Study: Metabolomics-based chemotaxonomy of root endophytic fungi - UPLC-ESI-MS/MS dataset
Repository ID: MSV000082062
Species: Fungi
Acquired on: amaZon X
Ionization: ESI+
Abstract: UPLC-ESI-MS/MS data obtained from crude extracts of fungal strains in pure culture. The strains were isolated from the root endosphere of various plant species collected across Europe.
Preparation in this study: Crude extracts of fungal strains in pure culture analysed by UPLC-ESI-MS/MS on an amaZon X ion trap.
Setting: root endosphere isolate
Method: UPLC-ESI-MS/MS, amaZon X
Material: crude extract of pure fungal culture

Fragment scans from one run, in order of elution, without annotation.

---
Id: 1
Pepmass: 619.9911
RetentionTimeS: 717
mz: [281.023,565.214,262.960,224.980,601.109,603.204,535.135,245.067,532.928,585.188,199.022]
y: [100,16,12,10,9,8,8,7,5,4,4]

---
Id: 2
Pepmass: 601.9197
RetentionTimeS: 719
mz: [244.999,262.983,177.028,188.996,177.986,583.181,226.943,567.222,545.152,216.973,206.880,489.042,585.306,171.135]
y: [100,49,31,31,28,20,19,17,14,13,10,10,9,8]

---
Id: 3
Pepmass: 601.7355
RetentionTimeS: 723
mz: [245.055,263.098,245.983,226.938,176.942,583.368,494.272,189.002,545.085,242.914,441.085,189.998,175.053,260.988]
y: [100,80,63,59,52,49,48,47,42,42,40,36,35,34]

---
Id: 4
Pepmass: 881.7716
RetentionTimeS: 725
mz: [863.433,864.364,797.391,507.131,798.389,845.433,489.115,861.466,619.255,865.401,303.034,525.159,508.164,862.455]
y: [100,34,31,25,16,14,13,13,12,11,11,9,8,7]

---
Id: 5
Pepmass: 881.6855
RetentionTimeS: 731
mz: [863.414,864.422,489.141,797.404,507.090,845.466,303.011,846.414,861.398,798.444,862.576,827.441,659.270,415.036]
y: [100,46,21,21,20,19,14,11,10,10,9,8,7,7]

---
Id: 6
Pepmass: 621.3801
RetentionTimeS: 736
mz: [281.011,282.030,263.021,535.142,224.984,565.186,244.996,603.200,553.180,188.971]
y: [100,18,13,13,9,9,8,8,6,4]

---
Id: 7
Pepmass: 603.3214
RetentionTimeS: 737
mz: [245.047,585.182,532.748,533.232,547.180,557.232,246.001,262.856,226.869,227.068,586.084,391.053,263.077,545.221]
y: [100,21,20,16,14,12,11,10,10,9,9,8,7,7]

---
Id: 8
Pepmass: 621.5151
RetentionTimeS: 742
mz: [281.011,565.119,263.024,535.115,224.984,281.988,603.212]
y: [100,15,14,12,12,11,10]

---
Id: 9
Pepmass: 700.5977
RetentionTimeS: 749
mz: [682.612,683.609,664.547,665.558,684.498,649.279]
y: [100,46,14,11,7,4]

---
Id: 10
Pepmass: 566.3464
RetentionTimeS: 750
mz: [548.378,549.385,276.121,277.129,294.111]
y: [100,37,21,6,5]

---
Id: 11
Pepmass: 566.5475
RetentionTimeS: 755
mz: [294.157,548.380,295.130,276.091,548.644,538.178,277.269,227.081,549.776,264.022,296.022,468.147]
y: [100,43,25,10,8,7,6,6,5,5,4,4]

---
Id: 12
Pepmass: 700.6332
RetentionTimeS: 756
mz: [682.597,683.565,664.568,665.685,684.545]
y: [100,42,18,8,5]

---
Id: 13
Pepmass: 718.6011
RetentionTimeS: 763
mz: [496.276,564.404,565.353,701.511,497.263,566.356,578.329,699.419,579.358,548.252,700.424,671.421,580.345,321.095]
y: [100,91,86,49,46,46,42,39,36,36,27,27,27,24]

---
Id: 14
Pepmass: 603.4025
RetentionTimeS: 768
mz: [176.988,262.990,245.007,188.984,585.175,217.032,263.980,206.928,245.989,341.121,567.205,190.064,190.875,586.181]
y: [100,92,84,64,51,34,17,17,12,12,11,10,9,6]

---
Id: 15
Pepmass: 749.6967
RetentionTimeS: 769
mz: [731.425,730.534,619.421,732.554,677.441,497.428,569.239,716.455,679.277,733.399,463.107,568.426,720.398,680.332]
y: [100,49,33,33,31,31,29,28,27,23,22,21,20,20]

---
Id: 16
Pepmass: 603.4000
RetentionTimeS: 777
mz: [244.982,263.010,586.214,176.980,341.091,585.250,556.342,246.030,570.321,546.119,567.319,535.177,188.944,348.116]
y: [100,59,49,38,37,37,32,30,28,26,23,23,21,19]

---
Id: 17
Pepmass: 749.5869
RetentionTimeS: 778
mz: [709.271,713.442,747.601,731.165,548.259,730.342,535.110,731.489,487.108,732.447,663.319,717.437,733.374,630.366]
y: [100,24,20,18,18,18,18,18,16,14,14,12,12,11]

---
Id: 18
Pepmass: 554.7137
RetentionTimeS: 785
mz: [311.140,270.154,283.034,298.161,484.678,498.216,522.233,538.500,288.070,524.054,283.227,537.130,299.368,300.267]
y: [100,51,28,28,10,8,8,8,7,7,7,7,6,6]

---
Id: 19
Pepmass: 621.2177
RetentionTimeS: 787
mz: [281.030,619.315,263.034,603.236,244.954,565.102,337.877,601.218,559.299,500.225,177.046,189.068,281.973,206.975]
y: [100,72,50,43,32,26,26,22,21,17,17,16,15,14]

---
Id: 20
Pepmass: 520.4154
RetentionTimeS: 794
mz: [460.160,415.153,461.135,478.240,416.164,475.134,373.036,417.242,462.170,479.202,476.158,276.012,248.945,433.070]
y: [100,53,30,17,12,12,6,6,6,5,5,4,4,4]

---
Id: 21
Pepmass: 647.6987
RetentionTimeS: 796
mz: [441.056,591.283,346.947,385.050,592.318,328.952,234.949,290.952,442.014,535.171,583.287,629.341,584.253,216.941]
y: [100,66,33,32,29,28,27,23,18,16,15,14,13,12]

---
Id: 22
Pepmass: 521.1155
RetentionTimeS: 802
mz: [298.213,270.198,299.190,460.158,271.209,311.143,296.052,503.221,461.177,477.078,475.117]
y: [100,85,11,9,9,7,6,6,5,5,4]

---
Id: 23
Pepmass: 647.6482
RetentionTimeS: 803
mz: [441.091,591.271,630.402,442.075,384.998,402.988,393.034,631.228,564.146,565.160,475.195,592.291,328.983,489.221]
y: [100,36,31,28,26,26,25,25,24,23,20,19,18,16]

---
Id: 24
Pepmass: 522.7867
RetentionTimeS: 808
mz: [298.256,270.247,268.084,271.222,461.145,491.994,503.215,478.804,299.223,477.085,318.961,339.209,504.431,240.178]
y: [100,59,21,17,14,13,11,9,9,8,7,6,5,5]

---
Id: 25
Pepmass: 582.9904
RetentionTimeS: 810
mz: [298.067,311.196,298.260,313.200,311.946,521.804,566.454,283.084,470.063,552.959,519.932,310.944,361.991,159.022]
y: [100,93,17,17,15,14,13,13,13,13,12,11,10,10]

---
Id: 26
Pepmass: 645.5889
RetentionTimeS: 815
mz: [563.189,441.007,402.969,601.189,473.086,464.803,458.882,584.334,398.085,628.244,442.053,599.352,331.022,338.178]
y: [100,48,47,41,32,29,24,21,20,20,19,19,19,18]

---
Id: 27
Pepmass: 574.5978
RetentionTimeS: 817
mz: [556.423,538.325,557.313,280.008,511.363,277.080,394.191,294.073,276.074,557.635,335.836,376.178,543.992,340.023]
y: [100,79,27,27,19,17,15,12,9,9,9,9,8,7]

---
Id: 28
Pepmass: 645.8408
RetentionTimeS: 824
mz: [440.978,563.985,565.207,628.404,484.258,599.179,593.366,564.236,483.040,627.206,483.292,374.837,327.991,445.053]
y: [100,79,78,78,67,59,58,55,54,52,51,50,48,42]

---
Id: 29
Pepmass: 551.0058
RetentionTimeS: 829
mz: [298.165,532.323,334.805,549.334,534.103,448.210,518.200,523.353,275.116,254.053,507.261,487.210,514.929,467.428]
y: [100,23,15,12,11,11,11,11,11,10,10,9,8,8]

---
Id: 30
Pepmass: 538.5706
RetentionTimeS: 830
mz: [520.245,521.246,450.208,479.170,478.274,510.268,451.169,460.236,234.081,329.956,496.162,286.057,469.131,404.135]
y: [100,57,31,30,30,17,17,17,12,11,11,11,10,10]
